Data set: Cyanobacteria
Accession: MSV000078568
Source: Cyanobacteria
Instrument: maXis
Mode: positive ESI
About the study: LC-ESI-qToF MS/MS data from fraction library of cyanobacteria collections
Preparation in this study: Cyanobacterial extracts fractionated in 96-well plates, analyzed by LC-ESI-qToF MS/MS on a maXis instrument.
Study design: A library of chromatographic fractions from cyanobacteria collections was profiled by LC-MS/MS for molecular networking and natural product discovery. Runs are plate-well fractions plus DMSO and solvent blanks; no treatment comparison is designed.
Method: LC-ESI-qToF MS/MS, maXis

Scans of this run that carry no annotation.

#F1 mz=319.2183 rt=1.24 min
119.0844 (6)
122.0587 (6)
137.0003 (6)
138.1021 (7)
147.9491 (8)
150.9769 (8)
162.9736 (100)
163.9792 (7)
164.9646 (5)
165.1306 (5)
179.9237 (6)
180.9838 (31)
199.0024 (6)
203.9982 (7)
228.0677 (7)
240.9869 (13)
241.9981 (6)
242.9875 (10)
258.9935 (6)
259.1149 (6)
260.8896 (10)
263.9589 (7)
264.0366 (6)
274.9025 (6)
302.2572 (7)
316.9398 (6)
317.2092 (6)

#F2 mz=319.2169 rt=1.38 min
83.9189 (5)
102.9720 (4)
137.1307 (5)
149.9978 (7)
150.0392 (7)
162.9732 (100)
163.0054 (5)
163.9777 (6)
166.9668 (5)
171.1148 (5)
180.9839 (26)
195.1120 (5)
198.9947 (7)
204.9606 (6)
210.9013 (6)
222.9271 (6)
225.8727 (5)
238.9764 (6)
240.1007 (6)
240.9856 (47)
241.0824 (5)
242.9895 (7)
244.0520 (5)
245.9211 (5)
285.9032 (6)
317.0886 (5)
317.1772 (5)
319.2216 (10)

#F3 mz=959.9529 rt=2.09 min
232.0952 (8)
359.2272 (9)
524.2866 (9)
845.6219 (7)
849.9914 (8)
888.5475 (8)
904.6021 (7)
958.0087 (8)
959.9629 (100)

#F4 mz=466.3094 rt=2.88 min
112.9876 (10)
128.8620 (10)
129.0725 (10)
159.1159 (10)
178.1634 (10)
186.1340 (10)
188.0573 (13)
195.0973 (17)
195.1064 (13)
201.1040 (12)
209.1321 (17)
213.1688 (15)
220.0984 (12)
225.0451 (13)
241.0981 (12)
241.1711 (12)
261.1212 (12)
295.1349 (10)
295.2055 (15)
298.1502 (10)
318.7105 (10)
326.1402 (13)
337.2542 (13)
341.1132 (11)
359.3627 (11)
377.1016 (11)
407.1368 (11)
412.2847 (100)
413.2890 (14)
430.2951 (31)
431.2977 (10)
435.1420 (12)
447.1786 (14)
448.3025 (15)
449.2993 (13)
466.3092 (10)

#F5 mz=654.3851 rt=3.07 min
119.0476 (5)
141.0204 (4)
142.0191 (5)
142.9433 (5)
182.1561 (9)
196.1143 (5)
210.1480 (10)
210.2026 (5)
211.1548 (8)
241.0738 (9)
251.0950 (4)
259.0771 (21)
273.0907 (13)
286.1223 (5)
319.0874 (5)
329.1413 (5)
337.1074 (5)
339.1801 (4)
355.2509 (5)
367.1352 (5)
368.1688 (16)
369.1795 (7)
386.1752 (24)
389.1476 (5)
422.2157 (5)
436.9792 (5)
462.1017 (5)
480.1496 (6)
481.1750 (5)
495.2641 (12)
496.2573 (6)
513.2774 (7)
514.2735 (7)
636.3882 (7)
651.3776 (7)
654.3915 (100)

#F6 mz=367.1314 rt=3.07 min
92.8624 (36)
116.0589 (44)
124.0480 (31)
135.0436 (34)
136.9794 (33)
138.0390 (30)
148.9857 (33)
167.0828 (33)
168.0592 (38)
172.1345 (31)
173.1282 (30)
185.1375 (34)
198.1038 (31)
209.0442 (36)
209.1170 (35)
220.1015 (31)
222.1050 (41)
223.1236 (42)
228.0679 (35)
229.0518 (31)
231.1137 (31)
239.1336 (33)
240.1002 (31)
253.1777 (35)
259.1183 (38)
275.0941 (35)
283.1976 (32)
284.0623 (31)
289.1028 (35)
291.1948 (31)
296.7259 (32)
299.0790 (35)
329.0871 (33)
331.9964 (31)
347.1906 (31)
365.1851 (100)

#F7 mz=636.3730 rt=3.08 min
148.0954 (40)
167.0030 (23)
173.0941 (26)
210.1481 (39)
214.9791 (26)
223.0789 (26)
224.1667 (44)
240.0856 (23)
241.0684 (60)
255.0890 (61)
276.0390 (26)
281.1682 (24)
283.1172 (30)
295.1954 (23)
303.1646 (25)
323.1031 (25)
331.1794 (26)
333.1942 (25)
339.1812 (28)
368.1682 (100)
369.1715 (38)
382.1861 (43)
384.1999 (32)
405.2262 (25)
410.1127 (27)
425.1530 (27)
438.0032 (24)
443.7116 (29)
465.1186 (24)
475.2212 (25)
525.8415 (23)
583.1588 (27)
592.8690 (31)
600.2141 (25)
608.2374 (27)
633.3568 (51)

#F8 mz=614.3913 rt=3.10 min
100.1103 (3)
101.0250 (7)
142.0025 (3)
142.1214 (7)
149.0658 (5)
185.0211 (3)
187.0949 (7)
202.9825 (4)
210.1521 (4)
215.0916 (4)
225.1288 (3)
235.0486 (3)
245.0981 (4)
287.2310 (8)
287.2715 (4)
288.2337 (4)
300.1734 (5)
314.1719 (7)
328.1748 (100)
329.1727 (19)
330.1727 (5)
339.1349 (3)
342.1935 (29)
343.1952 (5)
345.1318 (3)
357.1290 (3)
361.0891 (5)
391.2029 (4)
417.2111 (3)
417.6885 (3)
426.1303 (3)
455.2741 (7)
466.1664 (4)
478.1238 (3)
504.1136 (4)
596.1884 (3)

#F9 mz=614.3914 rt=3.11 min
100.1120 (3)
101.0235 (5)
105.0730 (3)
142.1233 (11)
156.1388 (3)
186.9781 (3)
187.0955 (12)
190.0880 (3)
211.1472 (3)
214.1772 (3)
225.1108 (3)
235.0515 (3)
245.1105 (3)
253.0794 (3)
257.0986 (5)
287.2335 (6)
288.2384 (5)
327.1618 (3)
328.1758 (100)
328.2329 (3)
328.7657 (3)
329.1786 (24)
329.2386 (3)
342.1924 (17)
343.1874 (5)
356.1403 (3)
428.2362 (3)
457.6626 (3)
538.2360 (4)
540.0152 (3)
553.1719 (3)
571.2429 (4)
571.9995 (3)
579.3199 (3)
580.1585 (3)
602.5761 (3)

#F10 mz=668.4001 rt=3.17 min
135.0806 (15)
141.0165 (10)
142.1211 (7)
159.0345 (7)
164.0684 (7)
171.1071 (8)
205.0549 (11)
210.1564 (14)
215.0907 (17)
224.1609 (15)
255.0864 (18)
256.0850 (9)
261.1437 (10)
263.1706 (8)
270.1189 (9)
273.0966 (46)
274.0963 (10)
275.1127 (11)
283.0736 (10)
305.1743 (8)
333.0633 (7)
333.1686 (7)
352.1627 (8)
368.1670 (11)
369.1823 (7)
386.1773 (33)
388.1853 (7)
390.0974 (8)
401.1853 (9)
415.0690 (8)
442.5048 (8)
447.1642 (7)
495.2611 (16)
532.3897 (7)
666.3630 (9)
668.4078 (100)

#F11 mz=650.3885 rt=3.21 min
106.1100 (7)
128.1062 (11)
141.0210 (12)
156.1402 (9)
179.1344 (6)
210.1502 (11)
224.0997 (7)
224.1584 (7)
224.1775 (6)
232.1367 (16)
253.0953 (8)
254.0936 (8)
255.0834 (100)
256.0877 (15)
273.1531 (7)
325.1985 (8)
339.8279 (7)
347.1757 (7)
355.2602 (8)
368.1681 (57)
368.2265 (10)
369.1736 (7)
382.1858 (19)
386.1779 (14)
407.0029 (6)
411.1571 (7)
418.2214 (6)
472.1931 (7)
485.4497 (7)
495.2688 (21)
496.2687 (10)
559.9495 (7)
617.3369 (8)
635.2425 (8)
636.3967 (9)
648.3320 (8)

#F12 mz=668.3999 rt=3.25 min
101.0263 (1)
156.1391 (3)
159.0250 (1)
168.0953 (2)
210.1476 (5)
211.1530 (2)
224.1654 (3)
225.1662 (2)
232.1315 (4)
247.0699 (1)
255.0839 (11)
256.0890 (2)
273.0944 (33)
274.1005 (2)
325.2000 (1)
355.2567 (2)
363.1741 (2)
365.1973 (1)
367.2044 (1)
368.1669 (11)
369.1699 (3)
377.2402 (2)
382.1822 (3)
383.1882 (2)
386.1770 (19)
387.1810 (5)
395.2597 (1)
400.1925 (9)
495.2648 (6)
496.2685 (2)
513.2771 (5)
514.2831 (1)
650.3926 (2)
651.4009 (2)
666.3833 (1)
668.4092 (100)

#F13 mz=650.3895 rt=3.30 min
138.0647 (4)
156.1412 (4)
199.0854 (5)
207.1016 (7)
210.1484 (19)
221.1064 (4)
224.1600 (5)
232.1291 (7)
241.0857 (5)
255.0852 (47)
256.0868 (7)
273.0511 (4)
273.0999 (6)
281.1847 (4)
284.1964 (5)
307.1869 (8)
310.1839 (5)
319.1465 (5)
346.2269 (4)
347.1929 (4)
349.2182 (5)
355.2556 (6)
364.1633 (5)
368.1713 (29)
369.1688 (7)
377.2497 (9)
382.1844 (9)
383.1874 (5)
401.2095 (4)
437.8781 (4)
450.1911 (5)
473.2099 (5)
495.2721 (7)
499.2276 (5)
535.0179 (5)
650.3984 (100)

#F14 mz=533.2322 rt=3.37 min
97.0630 (7)
125.0275 (6)
145.0688 (6)
159.0796 (6)
159.1198 (7)
163.0831 (7)
171.0576 (9)
172.0612 (7)
183.1200 (7)
194.1294 (7)
224.8689 (9)
224.9107 (6)
229.0685 (10)
237.0827 (7)
249.1602 (6)
259.1181 (7)
265.0952 (7)
278.1194 (7)
282.0163 (7)
285.0884 (9)
291.1094 (7)
292.1562 (7)
292.6872 (9)
307.0757 (18)
307.1348 (6)
320.1119 (6)
338.1201 (6)
391.2144 (8)
402.1548 (7)
413.7119 (7)
511.0185 (6)
517.2823 (7)
530.2595 (16)
531.2488 (7)
531.2897 (9)
533.2374 (100)

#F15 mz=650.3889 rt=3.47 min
143.0280 (12)
156.1412 (9)
210.1471 (19)
211.1453 (11)
218.0363 (9)
224.1653 (12)
235.0698 (9)
239.0881 (15)
243.1001 (14)
253.0701 (12)
255.0824 (70)
257.0978 (12)
272.8932 (10)
273.0938 (23)
307.1813 (10)
309.2007 (15)
315.1990 (10)
331.1879 (14)
352.1718 (19)
355.2586 (17)
365.1930 (16)
366.1547 (11)
366.1843 (11)
368.1690 (45)
370.1766 (12)
377.2420 (12)
383.2172 (9)
448.2463 (12)
470.0200 (11)
479.2650 (20)
495.2652 (23)
496.2733 (12)
633.6329 (10)
647.3925 (11)
648.3728 (26)
650.3975 (100)

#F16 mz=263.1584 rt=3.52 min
98.9922 (6)
99.0814 (5)
111.0413 (5)
131.0880 (5)
133.1009 (5)
134.9626 (5)
136.9514 (5)
145.1001 (6)
155.0291 (6)
155.1084 (6)
161.0942 (6)
168.9971 (6)
169.1056 (5)
171.0681 (5)
172.0979 (6)
173.1569 (6)
177.1156 (5)
179.0039 (6)
186.1001 (5)
196.1728 (5)
199.1528 (6)
203.0222 (5)
211.0576 (6)
214.9576 (5)
216.9152 (5)
217.1615 (5)
219.0986 (6)
222.1850 (5)
226.0555 (6)
239.0905 (7)
241.1259 (7)
243.0241 (5)
243.9434 (5)
261.1304 (7)
261.1727 (5)
263.1618 (100)

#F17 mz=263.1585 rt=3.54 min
72.0361 (3)
107.0839 (3)
111.0811 (3)
117.0709 (3)
119.0887 (3)
121.1019 (2)
126.0979 (3)
135.0782 (3)
142.9336 (3)
143.0836 (3)
149.0098 (3)
149.0999 (3)
165.0973 (3)
168.1313 (3)
183.1401 (3)
184.0233 (2)
189.1068 (3)
191.1045 (3)
199.0628 (2)
208.1156 (3)
209.0843 (3)
217.1242 (3)
217.2494 (2)
219.0998 (4)
219.1368 (2)
220.9317 (3)
225.1047 (3)
241.0392 (2)
247.1663 (3)
248.7162 (3)
251.1043 (3)
258.1098 (3)
259.0667 (2)
261.0982 (3)
261.1307 (13)
263.1624 (100)

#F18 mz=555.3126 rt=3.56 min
97.1022 (10)
131.8477 (9)
158.1095 (10)
170.9430 (9)
181.0534 (22)
185.0506 (12)
211.0633 (61)
217.0743 (11)
227.0935 (9)
229.0735 (100)
230.0809 (13)
239.0967 (31)
247.0857 (25)
251.8333 (12)
253.1203 (17)
257.1064 (29)
275.1186 (31)
276.1217 (14)
279.0759 (11)
279.1250 (61)
280.1255 (12)
281.1278 (15)
295.1689 (14)
297.1367 (100)
298.1422 (14)
299.1448 (12)
313.1351 (12)
313.1739 (18)
315.1470 (77)
316.1505 (15)
406.2119 (9)
424.1928 (11)
446.8357 (12)
504.2292 (10)
552.2891 (11)
555.3055 (12)

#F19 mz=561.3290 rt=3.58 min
131.0080 (11)
145.0192 (5)
155.1070 (7)
165.1689 (5)
173.0677 (5)
175.0291 (6)
187.0751 (6)
193.0906 (6)
215.0647 (5)
217.0803 (7)
223.1441 (5)
229.0782 (26)
230.0785 (7)
231.0499 (6)
251.0916 (5)
257.1127 (5)
259.1244 (5)
281.1629 (6)
285.1420 (8)
292.1901 (5)
301.1301 (6)
303.0977 (6)
303.1541 (100)
304.1533 (10)
306.1595 (5)
306.1900 (6)
306.2285 (6)
307.1908 (6)
319.1871 (5)
320.1972 (5)
323.1552 (7)
385.1793 (5)
452.2116 (5)
559.2648 (7)
559.3008 (7)
561.3240 (7)

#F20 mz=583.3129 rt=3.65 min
95.0907 (4)
115.0575 (3)
129.0924 (3)
155.1024 (8)
156.1063 (3)
181.0828 (6)
184.0124 (3)
189.1641 (4)
195.0952 (5)
200.0721 (3)
209.1134 (6)
211.0624 (3)
211.0911 (5)
223.1274 (7)
229.0721 (5)
230.0773 (4)
237.1492 (3)
239.1268 (18)
241.1905 (3)
249.1211 (3)
251.1090 (3)
269.1512 (4)
276.0716 (5)
277.0845 (3)
277.2135 (21)
278.2180 (5)
279.1198 (5)
291.1125 (3)
297.1361 (9)
303.1530 (5)
323.1714 (11)
325.1199 (3)
325.1814 (100)
326.1821 (20)
327.1767 (9)
357.1125 (3)

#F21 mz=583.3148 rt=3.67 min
114.1265 (8)
151.0111 (9)
155.1057 (15)
156.1138 (10)
179.1209 (8)
181.0198 (8)
185.0587 (10)
209.1101 (8)
211.0698 (17)
217.0777 (15)
223.1322 (12)
228.0605 (9)
229.0749 (12)
239.1217 (13)
239.1610 (9)
261.1113 (7)
270.2626 (7)
277.2143 (44)
279.1277 (13)
282.1845 (10)
297.1465 (12)
304.1596 (9)
305.1671 (10)
307.1555 (8)
314.1079 (8)
314.1573 (9)
315.1428 (8)
323.1816 (19)
323.2279 (8)
325.1809 (100)
326.1819 (47)
327.1792 (24)
343.1376 (8)
343.1750 (9)
552.1442 (8)
583.3143 (18)

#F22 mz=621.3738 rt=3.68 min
165.1203 (4)
183.1550 (5)
207.1004 (4)
210.1453 (7)
225.0762 (6)
236.1114 (4)
238.0943 (4)
239.0872 (15)
250.1325 (4)
254.0776 (4)
278.2089 (4)
279.1093 (4)
281.1757 (5)
283.1169 (4)
293.2117 (4)
306.2054 (7)
314.0869 (4)
350.1619 (9)
352.1744 (13)
352.2148 (4)
362.1978 (4)
363.1074 (4)
366.1947 (10)
366.2240 (11)
367.2039 (6)
411.9684 (4)
437.2159 (4)
452.7875 (4)
454.1395 (4)
473.1534 (4)
479.2721 (4)
490.2013 (4)
565.6764 (4)
585.2701 (4)
618.3641 (7)
621.3814 (100)

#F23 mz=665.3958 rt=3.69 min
95.0888 (53)
152.0671 (46)
155.0018 (56)
157.0029 (50)
159.0244 (45)
167.0003 (54)
195.0339 (49)
211.0726 (46)
212.0880 (55)
227.0739 (45)
245.0916 (60)
249.0742 (50)
256.0452 (46)
262.9026 (54)
265.1566 (54)
269.9618 (72)
270.2398 (48)
273.0931 (100)
282.0898 (57)
284.1191 (48)
293.0958 (49)
297.1303 (45)
307.1277 (50)
325.1826 (45)
379.2495 (47)
380.8519 (48)
399.2026 (50)
404.2264 (48)
408.1983 (56)
408.2764 (47)
446.6675 (50)
489.2147 (46)
608.5755 (52)
648.3513 (67)
649.1573 (51)
663.3497 (46)

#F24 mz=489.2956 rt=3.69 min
119.0844 (5)
155.1034 (6)
160.0903 (5)
171.1178 (6)
175.0713 (6)
203.0192 (6)
211.0921 (7)
243.0953 (6)
247.0961 (5)
259.0892 (5)
263.1317 (5)
270.8454 (5)
279.1259 (5)
281.1765 (9)
290.0813 (5)
297.1337 (6)
307.0929 (7)
308.1820 (6)
309.1436 (6)
313.7307 (6)
324.1200 (5)
331.0394 (5)
346.1564 (5)
366.1668 (5)
373.1618 (5)
387.1427 (6)
408.1678 (5)
413.1043 (7)
419.0722 (7)
422.2030 (5)
426.2984 (6)
453.3297 (8)
477.9624 (5)
480.8996 (6)
487.3291 (10)
489.3026 (100)

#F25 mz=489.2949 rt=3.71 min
117.0644 (4)
137.0771 (4)
159.1147 (5)
176.0919 (4)
205.0176 (5)
208.0868 (4)
218.1185 (4)
223.1678 (5)
235.1398 (5)
254.2012 (5)
279.0294 (7)
279.1180 (6)
281.1812 (5)
301.0920 (4)
302.0287 (6)
303.1511 (4)
305.1631 (4)
307.0893 (4)
314.9550 (5)
315.1422 (4)
331.1745 (4)
351.6695 (6)
395.1171 (5)
396.1622 (4)
398.2526 (6)
410.1555 (5)
412.2147 (5)
414.2781 (4)
415.2122 (5)
437.2324 (4)
438.9821 (5)
444.1848 (4)
445.1963 (4)
467.1289 (5)
471.2762 (4)
489.3021 (100)

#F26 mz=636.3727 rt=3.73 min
142.1203 (17)
210.1487 (36)
211.0643 (25)
211.1525 (9)
212.0763 (11)
232.1265 (14)
239.0522 (10)
239.0894 (43)
241.0689 (23)
246.1471 (9)
249.1506 (11)
253.0710 (16)
255.0846 (80)
256.0876 (32)
257.1054 (13)
297.1412 (19)
298.1354 (10)
301.1230 (10)
310.1625 (8)
315.1565 (10)
352.1731 (33)
355.2579 (9)
366.1553 (9)
366.1935 (9)
368.1667 (57)
369.1721 (18)
375.2225 (9)
377.2468 (9)
381.1961 (10)
382.1733 (14)
382.1992 (14)
495.2605 (19)
555.3146 (8)
573.7709 (8)
633.3283 (10)
634.3936 (100)

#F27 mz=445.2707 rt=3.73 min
145.1023 (62)
149.0243 (62)
158.0194 (76)
170.0619 (59)
174.0667 (82)
177.0836 (82)
191.0273 (83)
195.0313 (70)
200.0129 (65)
212.1661 (79)
219.0718 (64)
229.0815 (77)
238.9948 (83)
239.0686 (64)
246.0864 (65)
257.1066 (76)
264.0783 (100)
269.1349 (62)
279.1257 (64)
284.1491 (67)
297.1266 (73)
299.1335 (62)
299.1748 (61)
307.2706 (62)
313.2477 (74)
315.1492 (70)
318.6888 (61)
323.0704 (79)
340.6571 (61)
370.1342 (67)
372.1549 (82)
387.1934 (64)
417.1673 (71)
426.2159 (61)
431.2447 (67)
438.1400 (61)

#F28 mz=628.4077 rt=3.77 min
101.0206 (6)
143.1098 (6)
146.0293 (7)
156.1370 (17)
157.1412 (6)
186.2140 (7)
187.0966 (14)
211.0632 (9)
211.1127 (5)
213.0804 (6)
215.0937 (8)
223.0579 (6)
228.1608 (6)
229.0729 (9)
237.0708 (12)
301.2469 (15)
309.2276 (6)
310.1522 (6)
311.1836 (7)
315.1388 (8)
325.3677 (6)
326.1579 (20)
328.1742 (100)
329.1747 (14)
331.1855 (6)
342.1945 (21)
343.1838 (13)
350.1648 (7)
367.2057 (5)
369.1281 (6)
371.1801 (7)
387.1505 (6)
390.1560 (6)
456.2754 (9)
506.9099 (6)
625.3948 (9)

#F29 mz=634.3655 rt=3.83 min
142.1268 (10)
182.1511 (17)
191.0635 (8)
210.1491 (56)
211.0665 (8)
211.1512 (10)
229.0757 (10)
232.1296 (24)
235.0550 (9)
237.0725 (22)
239.0889 (100)
240.0954 (13)
241.0711 (17)
247.0796 (12)
249.1153 (9)
253.0226 (8)
253.0667 (38)
255.0865 (16)
263.1842 (10)
279.1208 (10)
339.1936 (8)
350.1478 (12)
352.1757 (43)
353.1717 (9)
355.2607 (10)
366.1586 (25)
367.1501 (12)
368.1613 (18)
375.2159 (8)
382.1717 (14)
383.1981 (8)
407.1356 (8)
479.2743 (30)
631.3238 (23)
632.3106 (12)
632.3849 (30)

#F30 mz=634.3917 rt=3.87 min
156.1337 (5)
183.1586 (5)
198.9281 (5)
210.1497 (33)
237.0775 (7)
237.1064 (6)
239.0883 (42)
241.0695 (5)
257.1051 (8)
279.1292 (6)
297.1346 (9)
313.8083 (5)
323.1100 (5)
339.1954 (8)
339.2299 (5)
350.1563 (8)
352.1703 (18)
353.1704 (7)
366.1850 (7)
368.1610 (13)
377.2332 (6)
405.1377 (11)
413.0680 (6)
415.0930 (6)
416.4362 (5)
418.0990 (5)
435.1625 (5)
447.0294 (5)
479.2622 (12)
487.8598 (5)
530.0115 (5)
539.0534 (5)
631.3215 (7)
632.3146 (8)
632.3842 (27)
634.4002 (100)

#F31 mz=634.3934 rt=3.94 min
195.0509 (10)
203.0419 (10)
210.1487 (37)
224.1692 (10)
237.0771 (15)
239.0888 (100)
240.0958 (27)
253.0649 (13)
254.0825 (9)
255.0862 (15)
273.9398 (9)
279.1248 (16)
293.1368 (11)
302.2087 (10)
306.1241 (10)
332.1978 (9)
349.1958 (9)
350.1591 (11)
352.1756 (45)
353.1733 (25)
354.1760 (9)
363.1113 (9)
365.1874 (9)
366.1910 (21)
368.1701 (10)
379.2273 (15)
380.1881 (9)
479.2632 (18)
595.0707 (9)
613.8159 (9)
627.7700 (9)
630.2658 (10)
632.2024 (14)
632.2811 (10)
632.3873 (34)
632.8367 (11)

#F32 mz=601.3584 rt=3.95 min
142.1221 (8)
147.9549 (9)
152.0700 (8)
171.1014 (8)
172.0351 (9)
196.1894 (9)
199.0959 (11)
210.1506 (45)
211.1508 (22)
224.1637 (100)
248.1767 (8)
251.0909 (15)
277.1212 (8)
284.1863 (12)
288.2403 (11)
300.1777 (11)
310.2014 (10)
312.1804 (93)
313.1830 (28)
326.1900 (13)
330.1637 (8)
350.1598 (9)
357.1250 (9)
360.9225 (8)
363.1872 (9)
365.1575 (37)
377.2407 (8)
439.2951 (10)
445.2638 (8)
449.3131 (8)
450.7275 (10)
457.1694 (8)
471.1253 (8)
528.4778 (9)
571.2000 (9)
584.3398 (12)

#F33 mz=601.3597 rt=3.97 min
141.9433 (7)
147.9962 (7)
152.0718 (11)
171.1031 (12)
183.1201 (7)
197.1369 (7)
203.1839 (8)
210.1481 (100)
211.1520 (31)
221.7551 (8)
224.1637 (25)
224.1981 (7)
225.1676 (17)
237.0741 (10)
253.1682 (9)
277.0187 (9)
279.0863 (8)
287.2304 (11)
312.1799 (60)
313.1524 (8)
313.1805 (18)
314.1666 (8)
326.1905 (12)
328.1743 (17)
330.1712 (7)
336.0741 (8)
351.1348 (8)
365.1543 (34)
374.2094 (8)
378.2118 (7)
453.7625 (7)
454.2333 (8)
471.6744 (8)
553.3147 (7)
566.9795 (9)
583.6876 (11)

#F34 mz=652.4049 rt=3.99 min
53.0824 (9)
181.1165 (8)
182.1545 (9)
196.1644 (9)
199.0097 (9)
214.9879 (9)
216.0807 (9)
224.1742 (17)
225.0094 (10)
232.0769 (9)
239.0614 (15)
255.0816 (18)
258.1005 (12)
352.1658 (14)
355.2584 (12)
356.1630 (8)
359.0121 (8)
365.1244 (9)
366.1855 (16)
368.1663 (20)
369.9396 (9)
382.1875 (12)
397.0308 (9)
449.0055 (8)
470.1541 (8)
479.2717 (10)
498.2900 (9)
505.4283 (8)
532.3698 (8)
557.7007 (8)
607.3640 (8)
609.4061 (8)
635.4745 (9)
649.3751 (9)
650.3951 (53)
652.4113 (100)

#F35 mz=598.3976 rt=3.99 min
142.1244 (14)
153.0579 (5)
156.1389 (8)
157.0878 (5)
164.0685 (6)
171.1044 (13)
172.1136 (6)
193.1406 (6)
195.2485 (6)
196.1355 (5)
199.0293 (6)
199.0958 (7)
210.1499 (93)
211.1517 (19)
224.1618 (10)
231.1500 (7)
242.0540 (6)
275.1601 (5)
287.2375 (5)
294.1382 (6)
300.1711 (5)
310.1654 (8)
312.1779 (100)
313.1826 (7)
314.2424 (7)
326.1951 (15)
327.1975 (8)
328.1813 (6)
374.2166 (5)
401.6763 (5)
463.2918 (5)
509.0905 (5)
545.9657 (5)
551.0044 (6)
558.5000 (5)
561.3634 (5)

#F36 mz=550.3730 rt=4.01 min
109.0973 (23)
114.9488 (24)
155.0660 (100)
156.1345 (53)
163.1494 (23)
168.1008 (59)
176.0656 (25)
182.0766 (39)
182.1249 (23)
184.1098 (23)
200.1623 (24)
213.0603 (26)
214.1161 (23)
229.1572 (26)
234.0914 (28)
235.1407 (24)
250.1405 (55)
251.1452 (35)
268.1510 (57)
269.1564 (31)
277.1842 (26)
281.1791 (31)
288.0005 (31)
293.2076 (23)
332.1123 (24)
345.1428 (26)
351.1028 (27)
381.7033 (25)
390.4276 (26)
407.6657 (23)
443.2504 (24)
447.1980 (26)
473.0498 (23)
503.5819 (23)
507.5020 (27)
509.4958 (32)

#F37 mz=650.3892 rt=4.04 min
125.0253 (7)
125.9327 (7)
156.1398 (12)
182.1545 (6)
210.1506 (13)
211.1501 (7)
214.0462 (7)
224.1657 (9)
232.1326 (7)
239.0871 (14)
240.0962 (9)
255.0839 (45)
256.0867 (13)
257.1003 (13)
294.2010 (7)
338.1642 (7)
352.1819 (7)
355.2604 (15)
356.1216 (7)
366.1823 (9)
368.1700 (19)
370.1790 (9)
371.1710 (7)
375.1890 (7)
376.1575 (10)
377.2367 (13)
382.1828 (37)
408.0154 (7)
437.9157 (7)
493.0966 (7)
495.2663 (12)
496.2696 (8)
536.3770 (7)
540.9824 (8)
579.3583 (8)
650.3983 (100)

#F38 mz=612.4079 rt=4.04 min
100.1103 (6)
135.9169 (7)
138.9032 (7)
138.9595 (7)
152.1065 (7)
156.1401 (10)
157.1445 (13)
171.1064 (9)
185.0806 (13)
195.0315 (7)
199.0972 (15)
210.1488 (13)
224.1682 (7)
232.9083 (7)
239.0720 (8)
241.0518 (7)
257.1548 (7)
293.0620 (7)
296.1570 (7)
301.2535 (7)
310.1690 (14)
312.1812 (100)
313.1848 (22)
314.1921 (12)
318.9025 (7)
326.1606 (8)
326.1932 (24)
327.1676 (11)
328.1691 (8)
340.1674 (7)
342.1874 (6)
358.2770 (7)
439.2745 (9)
450.1532 (6)
457.9778 (8)
599.2343 (8)

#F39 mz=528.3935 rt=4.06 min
113.0617 (2)
126.0310 (3)
126.8322 (2)
156.1387 (8)
187.1578 (2)
199.1136 (3)
200.1642 (33)
201.1634 (2)
202.1734 (2)
205.1034 (3)
211.1308 (2)
225.0452 (2)
227.0849 (5)
228.0915 (2)
228.1603 (100)
229.1632 (18)
231.9829 (2)
281.0948 (2)
283.1040 (3)
285.1088 (3)
301.1317 (3)
301.2471 (16)
302.2547 (6)
303.2533 (3)
319.0518 (2)
342.6884 (2)
355.2584 (3)
367.8448 (2)
397.1754 (3)
401.1818 (3)
433.1599 (2)
447.2275 (4)
450.2800 (2)
482.2682 (6)
510.2589 (8)
511.2736 (3)

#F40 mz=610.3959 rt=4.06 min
99.0081 (10)
136.9654 (10)
155.0688 (10)
156.1392 (21)
160.0552 (11)
174.1378 (10)
181.1084 (11)
185.0861 (10)
199.0962 (23)
210.1444 (18)
213.0726 (10)
224.1667 (20)
231.1682 (11)
243.0925 (11)
284.1891 (12)
287.2276 (10)
294.1021 (13)
295.1475 (17)
306.1278 (10)
307.1908 (10)
310.1646 (14)
311.1664 (12)
312.1813 (100)
313.1835 (29)
314.1895 (10)
319.0767 (10)
326.1626 (32)
326.1959 (51)
327.1613 (22)
328.1758 (15)
334.1794 (13)
373.1429 (12)
385.2383 (13)
521.5829 (12)
542.1428 (15)
608.3723 (11)
